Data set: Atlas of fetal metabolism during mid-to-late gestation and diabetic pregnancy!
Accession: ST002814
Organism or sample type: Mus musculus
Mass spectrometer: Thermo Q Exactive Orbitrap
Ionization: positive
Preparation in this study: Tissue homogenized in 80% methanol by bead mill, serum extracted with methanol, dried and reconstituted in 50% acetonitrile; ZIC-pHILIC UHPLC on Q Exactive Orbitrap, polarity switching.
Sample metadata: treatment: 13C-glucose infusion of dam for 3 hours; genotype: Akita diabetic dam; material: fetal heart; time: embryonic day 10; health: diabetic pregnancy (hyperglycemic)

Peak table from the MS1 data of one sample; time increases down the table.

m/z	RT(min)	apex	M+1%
166.0649	12.45	3.0e4	-
344.0594	12.45	2.9e4	-
165.0709	12.45	1.1e4	-
95.0611	12.45	8.4e3	-
244.0341	12.45	6.3e3	-
284.2953	12.45	5.8e3	-
187.1083	12.45	5.4e3	-
179.1071	12.45	4.3e3	-
175.1257	12.51	7.1e4	-
175.1505	12.51	6.4e4	-
386.2075	12.51	6.1e4	17
175.1044	12.51	5.4e4	-
175.1319	12.51	2.5e4	-
157.1089	12.51	1.1e4	-
82.0146	12.51	1.0e4	-
246.9225	12.51	8.5e3	-
224.1288	12.51	7.4e3	-
260.0113	12.51	7.0e3	-
89.0717	12.51	6.7e3	-
495.9355	12.51	6.2e3	-
353.2076	12.51	6.2e3	-
135.0809	12.51	5.5e3	-
188.0924	12.51	5.3e3	-
215.1579	12.51	5.2e3	-
536.1663	12.51	4.7e3	-
197.1015	12.56	2.6e5	9
123.0409	12.56	1.4e5	12
158.0929	12.56	1.1e5	8
219.0834	12.56	7.4e4	8
219.1092	12.56	5.0e4	-
254.0929	12.56	3.6e4	-
130.0980	12.56	3.0e4	-
70.0654	12.56	2.9e4	-
237.0815	12.56	2.6e4	-
295.0784	12.56	1.8e4	-
349.2311	12.56	1.8e4	-
253.0968	12.56	1.3e4	-
223.0969	12.56	1.2e4	-
235.0571	12.56	1.2e4	-
371.2134	12.56	1.1e4	-
447.3476	12.56	9.3e3	-
257.1694	12.56	9.2e3	-
201.1241	12.56	8.9e3	-
186.1129	12.56	8.7e3	-
253.1805	12.56	7.7e3	-
279.0941	12.56	7.4e3	-
225.1964	12.56	7.2e3	-
240.1129	12.56	6.9e3	-
172.1701	12.56	6.8e3	-
200.1195	12.56	6.5e3	-
375.0812	12.56	6.1e3	-
262.9440	12.56	5.9e3	-
178.9866	12.56	5.8e3	-
198.0976	12.56	5.7e3	-
73.0637	12.56	5.2e3	-
286.2018	12.56	5.0e3	-
390.9647	12.56	4.8e3	-
164.0673	12.62	2.1e5	-
175.1802	12.62	1.6e5	7
139.0183	12.62	1.6e5	5
175.1444	12.62	8.3e4	-
175.0952	12.62	6.3e4	-
238.1154	12.62	6.0e4	-
175.1016	12.62	3.1e4	-
213.0752	12.62	2.0e4	-
201.1163	12.62	2.0e4	-
179.0910	12.62	1.3e4	-
212.0788	12.62	1.3e4	-
221.0176	12.62	1.2e4	-
167.0476	12.62	1.2e4	-
276.0747	12.62	1.1e4	-
317.0604	12.62	1.0e4	-
245.0252	12.62	9.0e3	-
341.9426	12.62	8.1e3	-
295.1196	12.62	7.7e3	-
205.0048	12.62	6.9e3	-
195.0656	12.62	6.9e3	-
288.2537	12.62	6.7e3	-
331.0029	12.62	6.6e3	-
202.9581	12.62	5.4e3	-
155.9822	12.62	5.2e3	-
220.1781	12.62	5.0e3	-
357.9198	12.62	4.7e3	-
104.0825	12.68	2.5e4	-
175.1537	12.68	2.4e4	-
304.9919	12.68	1.4e4	-
320.9696	12.68	1.3e4	-
280.9357	12.68	9.1e3	-
302.9173	12.68	8.6e3	-
298.2746	12.68	8.0e3	-
200.1650	12.68	7.6e3	-
180.0870	12.68	6.9e3	-
173.0815	12.68	6.6e3	-
216.1602	12.68	6.0e3	-
183.1385	12.68	5.6e3	-
104.0432	12.68	5.5e3	-
189.1482	12.68	5.2e3	-
197.1540	12.68	4.6e3	-
180.0449	12.73	4.5e4	-
275.0915	12.73	2.2e4	-
257.1502	12.73	1.2e4	-
120.1025	12.73	8.6e3	-
184.9665	12.73	7.3e3	-
357.9737	12.73	6.3e3	-
185.1176	12.73	5.9e3	-
151.0870	12.73	5.8e3	-
434.0395	12.73	5.8e3	-
187.0970	12.73	5.6e3	-
238.0923	12.73	5.2e3	-
417.9578	12.73	5.1e3	-
177.0863	12.73	4.9e3	-
200.1287	12.73	4.8e3	-
165.0680	12.79	2.3e4	-
391.9613	12.79	2.0e4	28
313.9838	12.79	1.9e4	-
322.9107	12.79	1.9e4	-
396.9168	12.79	1.6e4	-
400.8880	12.79	1.5e4	-
244.9334	12.79	1.4e4	-
318.9391	12.79	1.2e4	-
295.9734	12.79	9.4e3	-
141.0914	12.79	8.8e3	-
380.8948	12.79	7.3e3	-
215.1644	12.79	6.9e3	-
300.9291	12.79	6.7e3	-
124.0442	12.79	6.0e3	-
500.8907	12.79	6.0e3	-
271.2272	12.79	5.8e3	-
161.0927	12.79	5.6e3	-
91.0545	12.79	5.1e3	-
243.9369	12.79	4.7e3	-
343.9503	12.79	4.3e3	-
189.0672	12.84	1.1e4	-
189.1235	12.84	6.4e3	-
312.9872	12.84	5.5e3	-
402.8768	12.84	5.2e3	-
316.2853	12.84	4.2e3	-
175.0550	12.90	2.6e4	-
211.1173	12.90	2.2e4	-
144.1135	12.90	1.5e4	-
183.0984	12.90	1.1e4	-
252.1308	12.90	6.0e3	-
324.8991	12.90	5.8e3	-
213.1240	12.90	4.5e3	-
262.1442	12.90	4.4e3	-
362.9285	12.90	4.2e3	-
190.1323	12.95	2.2e4	-
189.0638	12.95	1.1e4	-
303.9581	12.95	8.1e3	-
189.1058	12.95	7.6e3	-
198.1496	12.95	4.9e3	-
264.1598	12.95	4.3e3	-
145.1088	13.07	2.6e4	-
118.0983	13.13	6.3e3	-
336.9157	13.19	5.0e3	-
100.0251	13.31	6.3e3	-
171.0887	13.31	4.2e3	-
212.1754	13.49	3.3e4	-
217.9506	13.55	2.0e4	-
212.1788	13.61	3.4e4	-
240.9985	13.61	7.7e3	-
198.9438	13.61	6.2e3	-
171.1733	13.61	5.8e3	-
118.1208	13.61	5.8e3	-
220.1782	13.61	4.2e3	-
141.0513	13.68	6.2e4	-
212.1315	13.68	2.5e4	-
242.9999	13.73	1.1e4	-
313.0008	13.79	7.6e3	-
251.1604	13.79	4.3e3	-
136.0761	13.85	4.2e3	-
221.0745	13.91	4.1e3	-
257.9333	13.97	2.1e5	-
274.9598	13.97	6.9e4	-
262.8887	13.97	6.7e4	-
279.9153	13.97	3.7e4	-
284.8706	13.97	2.7e4	-
325.8969	13.97	8.5e3	-
360.9067	13.97	8.5e3	-
306.8526	13.97	8.2e3	-
320.9283	13.97	7.2e3	-
344.9290	13.97	7.1e3	-
366.9107	13.97	6.1e3	-
300.8444	13.97	6.0e3	-
278.8625	13.97	5.8e3	-
303.9034	13.97	5.3e3	-
325.8852	13.97	4.6e3	-
204.0079	13.97	4.1e3	-
212.0581	14.03	1.2e4	-
212.1280	14.09	3.3e4	-
284.1973	14.09	1.7e4	-
321.9140	14.09	5.9e3	-
79.0297	14.09	5.2e3	-
118.1008	14.09	4.3e3	-
119.0861	14.09	4.1e3	-
337.8996	14.15	1.3e5	-
354.9262	14.15	8.4e4	-
258.1202	14.15	7.6e4	11
342.8550	14.15	3.2e4	-
359.8816	14.15	3.2e4	-
364.8370	14.15	2.6e4	-
212.0644	14.15	2.3e4	-
400.8960	14.15	1.1e4	-
416.8736	14.15	5.4e3	-
462.8551	14.15	4.1e3	-
212.0614	14.21	3.4e4	-
405.8510	14.21	8.0e3	-
386.8187	14.21	7.1e3	-
267.9770	14.21	4.6e3	-
257.1538	14.27	3.0e4	-
143.0489	14.27	1.0e4	-
225.0209	14.33	6.1e3	-
214.1807	14.33	5.2e3	-
197.0091	14.38	1.7e4	-
370.9825	14.38	9.8e3	-
116.0025	14.38	6.6e3	-
403.9385	14.38	5.7e3	-
237.0016	14.38	4.8e3	-
259.9631	14.38	4.7e3	-
346.9824	14.45	1.6e4	-
277.9580	14.45	7.4e3	-
437.9258	14.45	5.0e3	-
212.1758	14.50	2.8e4	-
212.0117	14.50	2.7e4	-
198.0015	14.50	2.3e4	-
212.0541	14.50	1.1e4	-
216.0484	14.50	1.1e4	-
195.9748	14.50	9.6e3	-
233.9682	14.50	9.1e3	-
223.9869	14.50	6.9e3	-
284.9886	14.50	5.7e3	-
311.9454	14.50	5.6e3	-
256.9840	14.50	5.4e3	-
197.0174	14.56	3.8e4	-
274.9944	14.56	1.7e4	-
291.0691	14.56	1.5e4	-
290.0351	14.56	1.4e4	-
251.9786	14.56	1.3e4	-
240.0484	14.56	1.2e4	-
174.0014	14.56	1.1e4	-
212.0744	14.56	9.7e3	-
373.9456	14.56	9.5e3	-
294.0257	14.56	9.1e3	-
142.0522	14.56	8.0e3	-
280.9844	14.56	7.9e3	-
269.0048	14.56	6.9e3	-
212.1191	14.56	5.7e3	-
453.9035	14.56	5.5e3	-
432.8883	14.56	5.4e3	-
144.0433	14.56	5.1e3	-
221.0238	14.56	5.0e3	-
102.0136	14.56	4.6e3	-
331.9448	14.56	4.3e3	-
116.1076	14.56	4.2e3	-
274.0574	14.62	1.6e4	-
157.0289	14.62	1.5e4	-
375.9381	14.62	1.5e4	-
239.9646	14.62	1.3e4	-
304.9374	14.62	1.0e4	-
173.0174	14.62	9.1e3	-
247.9834	14.62	7.7e3	-
137.9807	14.62	6.9e3	-
179.0109	14.62	6.5e3	-
325.9611	14.62	5.1e3	-
275.9786	14.62	5.1e3	-
454.8701	14.62	5.0e3	-
419.9160	14.62	5.0e3	-
158.2183	14.62	4.8e3	-
153.9582	14.62	4.8e3	-
203.9940	14.62	4.5e3	-
370.2342	14.62	4.2e3	-
250.9947	14.67	2.0e4	-
351.9379	14.67	1.9e4	-
378.9012	14.67	1.2e4	34
260.9978	14.67	4.9e3	-
434.8927	14.73	1.8e4	-
417.8661	14.73	9.8e3	-
497.8887	14.73	6.8e3	-
439.8491	14.73	6.3e3	-
218.9366	14.73	4.6e3	-
480.8613	14.73	4.2e3	-
297.9610	14.79	2.3e4	-
163.0333	14.79	2.0e4	-
239.9329	14.79	1.1e4	-
452.8817	14.79	6.4e3	-
159.1628	14.79	6.4e3	-
316.9915	14.79	5.6e3	-
257.9679	14.79	5.5e3	-
180.1475	14.79	5.3e3	-
118.0523	14.79	4.7e3	-
212.0915	14.85	5.8e4	-
273.9605	14.85	3.4e4	-
193.0953	14.85	3.2e4	-
220.9258	14.85	1.7e4	-
418.8938	14.85	1.6e4	-
199.9968	14.85	1.1e4	-
202.1558	14.85	6.0e3	-
219.9896	14.85	5.0e3	-
116.0824	14.91	1.1e5	4
122.0068	14.91	5.5e4	13
137.9842	14.91	4.8e4	-
212.1793	14.91	2.4e4	-
209.0694	14.91	2.0e4	-
96.9580	14.91	1.8e4	-
223.9549	14.91	1.6e4	-
212.0524	14.91	1.0e4	-
120.0241	14.91	9.0e3	-
239.0145	14.91	4.2e3	-
374.9038	14.96	1.8e4	-
274.9444	14.96	1.1e4	-
121.9736	14.96	9.2e3	-
202.0691	14.96	7.3e3	-
354.0364	14.96	6.6e3	-
215.0769	14.96	6.2e3	-
115.1236	14.96	6.2e3	-
198.9060	14.96	4.1e3	-
158.9224	15.02	7.9e3	-
75.1006	15.02	5.2e3	-
272.0334	15.02	4.8e3	-
219.9834	15.08	2.5e4	-
238.8991	15.08	8.0e3	-
136.9466	15.08	7.8e3	-
356.0065	15.08	7.2e3	-
140.9594	15.08	5.5e3	-
142.9485	15.14	7.7e4	-
126.0530	15.14	9.2e3	-
340.0295	15.14	8.1e3	-
215.9740	15.14	7.6e3	-
124.0044	15.14	6.8e3	-
438.8414	15.14	5.5e3	-
180.9399	15.14	5.2e3	-
168.0442	15.14	5.1e3	-
178.9692	15.14	4.8e3	-
143.0400	15.20	9.8e4	-
218.8960	15.20	1.8e4	-
212.1263	15.20	1.7e4	-
340.9162	15.20	1.7e4	-
222.9214	15.20	1.6e4	-
260.9127	15.20	1.1e4	-
178.9034	15.20	9.5e3	-
300.9233	15.20	8.8e3	-
220.9200	15.20	7.9e3	-
240.9190	15.20	6.0e3	-
219.9301	15.20	4.7e3	-
198.1129	15.20	4.3e3	-
214.1807	15.20	4.1e3	-
136.9502	15.26	2.7e4	-
195.9833	15.26	2.0e4	-
266.9150	15.26	1.2e4	-
422.8659	15.26	1.0e4	-
261.9466	15.26	9.7e3	-
242.9112	15.26	9.3e3	-
161.9992	15.26	7.9e3	-
196.9674	15.26	7.9e3	-
384.9059	15.26	6.5e3	-
79.0407	15.26	5.9e3	-
141.1390	15.26	4.7e3	-
258.9290	15.26	4.6e3	-
120.9728	15.31	7.1e4	-
162.9294	15.31	6.3e4	-
218.9492	15.31	2.4e4	-
296.9265	15.31	2.3e4	-
162.0710	15.31	1.4e4	-
180.9045	15.31	9.5e3	-
160.9018	15.31	8.8e3	-
284.9278	15.31	7.6e3	-
378.8747	15.31	7.5e3	-
198.9623	15.31	7.4e3	-
344.8934	15.31	6.2e3	-
246.9234	15.31	5.7e3	-
458.8872	15.31	5.3e3	-
164.9211	15.31	5.2e3	-
222.9467	15.31	5.1e3	-
326.8841	15.31	5.0e3	-
156.9458	15.31	4.2e3	-
186.9445	15.37	1.3e5	11
164.9304	15.37	7.2e4	-
203.9562	15.37	5.0e4	-
250.0514	15.37	4.4e4	-
119.0401	15.37	4.3e4	-
406.8880	15.37	1.6e4	-
146.9259	15.37	1.1e4	-
244.9029	15.37	9.5e3	-
122.9703	15.37	9.3e3	-
306.9289	15.37	7.7e3	-
524.8583	15.37	7.5e3	-
328.8850	15.37	6.9e3	-
260.8810	15.37	6.0e3	-
462.8590	15.37	5.4e3	-
201.1129	15.37	5.0e3	-
202.9222	15.43	1.2e5	-
226.9369	15.43	1.1e5	11
268.8938	15.43	8.6e4	-
186.9124	15.43	3.7e4	-
212.0638	15.43	2.0e4	-
204.9230	15.43	1.4e4	-
362.8982	15.43	1.4e4	-
340.0416	15.43	1.3e4	-
310.9128	15.43	9.1e3	-
262.9384	15.43	8.9e3	-
